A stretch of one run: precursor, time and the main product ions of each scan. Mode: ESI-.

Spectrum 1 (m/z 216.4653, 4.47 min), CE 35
65.957 33.9, 66.965 26.4, 68.969 37.1, 72.996 21.2, 92.049 40.7, 94.918 23.9, 110.147 22.0, 126.904 57.5, 143.999 24.9, 144.008 100.0, 149.076 23.6, 150.119 21.8

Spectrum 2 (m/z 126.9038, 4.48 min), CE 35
126.904 100.0

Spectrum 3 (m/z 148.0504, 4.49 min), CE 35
77.992 20.4, 92.049 58.5, 98.073 24.3, 146.096 100.0, 148.051 56.0

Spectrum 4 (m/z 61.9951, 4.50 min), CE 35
60.992 0.6, 61.987 100.0, 61.995 40.6

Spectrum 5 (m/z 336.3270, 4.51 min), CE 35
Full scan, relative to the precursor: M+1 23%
58.029 3.8, 60.022 1.8, 67.881 1.5, 76.055 1.6, 79.058 1.6, 123.005 2.2, 220.011 7.1, 274.881 2.1, 318.887 2.1, 336.327 100.0

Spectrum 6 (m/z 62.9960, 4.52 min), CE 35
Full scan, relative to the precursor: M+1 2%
60.992 0.5, 62.996 100.0

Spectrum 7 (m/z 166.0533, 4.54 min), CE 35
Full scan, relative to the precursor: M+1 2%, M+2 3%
79.956 47.3, 80.964 3.5, 166.053 100.0

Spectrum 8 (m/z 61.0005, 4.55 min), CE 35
60.992 100.0

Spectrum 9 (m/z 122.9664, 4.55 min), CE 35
56.995 55.8, 58.029 17.6, 59.984 11.9, 62.043 13.4, 79.956 14.9, 81.045 100.0, 82.029 28.3, 106.932 13.9

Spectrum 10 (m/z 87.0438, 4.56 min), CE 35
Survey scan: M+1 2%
69.983 1.0, 87.044 100.0

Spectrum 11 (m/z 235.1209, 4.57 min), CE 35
120.111 0.5, 149.096 0.5, 177.091 29.9, 190.099 1.9, 203.071 1.3, 207.139 3.3, 216.102 1.7, 217.087 3.4, 217.110 3.6, 218.095 12.8, 220.086 0.7, 220.097 5.5, 220.146 1.9, 235.121 100.0

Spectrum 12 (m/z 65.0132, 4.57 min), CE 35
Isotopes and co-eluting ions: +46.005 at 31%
64.005 3.1, 64.969 2.3, 65.013 100.0

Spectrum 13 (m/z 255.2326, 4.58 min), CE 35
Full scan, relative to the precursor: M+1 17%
255.233 100.0

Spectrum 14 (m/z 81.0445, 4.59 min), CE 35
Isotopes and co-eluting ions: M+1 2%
64.018 6.2, 65.013 18.6, 81.045 100.0

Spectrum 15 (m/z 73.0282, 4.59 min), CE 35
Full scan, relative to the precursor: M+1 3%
73.028 100.0

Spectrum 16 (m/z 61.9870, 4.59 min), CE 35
60.992 0.6, 61.987 100.0, 61.995 35.3

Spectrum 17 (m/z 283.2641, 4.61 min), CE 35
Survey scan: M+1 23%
283.264 100.0

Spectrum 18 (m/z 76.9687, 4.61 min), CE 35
59.966 2.4, 59.984 2.0, 76.969 100.0

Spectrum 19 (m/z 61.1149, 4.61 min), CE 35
60.992 100.0

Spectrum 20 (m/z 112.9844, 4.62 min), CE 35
64.362 2.7, 68.995 100.0, 73.138 2.1, 109.381 2.4

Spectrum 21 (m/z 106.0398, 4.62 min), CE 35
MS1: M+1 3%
52.994 0.6, 59.995 0.7, 64.018 9.0, 65.013 13.2, 73.065 0.6, 87.913 0.7, 92.131 0.6, 106.040 100.0

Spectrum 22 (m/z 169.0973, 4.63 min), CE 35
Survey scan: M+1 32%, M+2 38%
57.033 3.0, 66.034 3.0, 81.952 3.6, 125.096 5.0, 142.040 6.7, 152.026 3.2, 162.028 3.1, 169.097 100.0

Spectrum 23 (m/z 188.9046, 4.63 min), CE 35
56.995 100.0, 59.984 17.1, 62.999 3.1, 66.892 3.9, 73.028 3.4, 75.007 4.4, 86.937 3.7, 102.055 4.9, 103.058 4.0, 106.030 3.0, 109.966 3.1, 126.904 10.2, 162.959 6.0, 168.060 4.0

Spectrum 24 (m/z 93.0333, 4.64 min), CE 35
65.013 2.2, 65.038 1.4, 65.997 1.4, 73.010 4.2, 74.990 1.3, 93.033 100.0

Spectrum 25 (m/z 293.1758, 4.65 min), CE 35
61.987 2.0, 68.075 1.2, 71.013 6.3, 79.956 3.7, 87.899 1.5, 100.038 1.2, 127.867 1.1, 135.030 7.0, 177.091 1.8, 183.064 1.2, 192.115 5.4, 193.159 2.2, 194.163 1.5, 220.146 42.1, 221.154 100.0, 221.256 2.7, 236.105 78.0, 293.178 21.3

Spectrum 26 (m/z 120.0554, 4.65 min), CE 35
61.987 7.0, 66.908 5.2, 72.918 4.4, 101.962 5.5, 120.056 100.0

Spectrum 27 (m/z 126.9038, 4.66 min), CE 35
126.904 100.0

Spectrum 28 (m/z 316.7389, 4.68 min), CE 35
126.904 11.4, 316.739 100.0

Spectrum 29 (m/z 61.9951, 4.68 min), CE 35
60.992 0.6, 61.987 100.0, 61.995 35.4

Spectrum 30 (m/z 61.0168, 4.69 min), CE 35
60.992 100.0

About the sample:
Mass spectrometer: Q Exactive
Run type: standard
Material: standard mix of compounds in water
Method: HILIC negative mode DDA
Sample: sample source: Standards; chromatography: HILIC; SeQuant ZIC- pHILIC (150 x 2.1mm,5um)
Dataset: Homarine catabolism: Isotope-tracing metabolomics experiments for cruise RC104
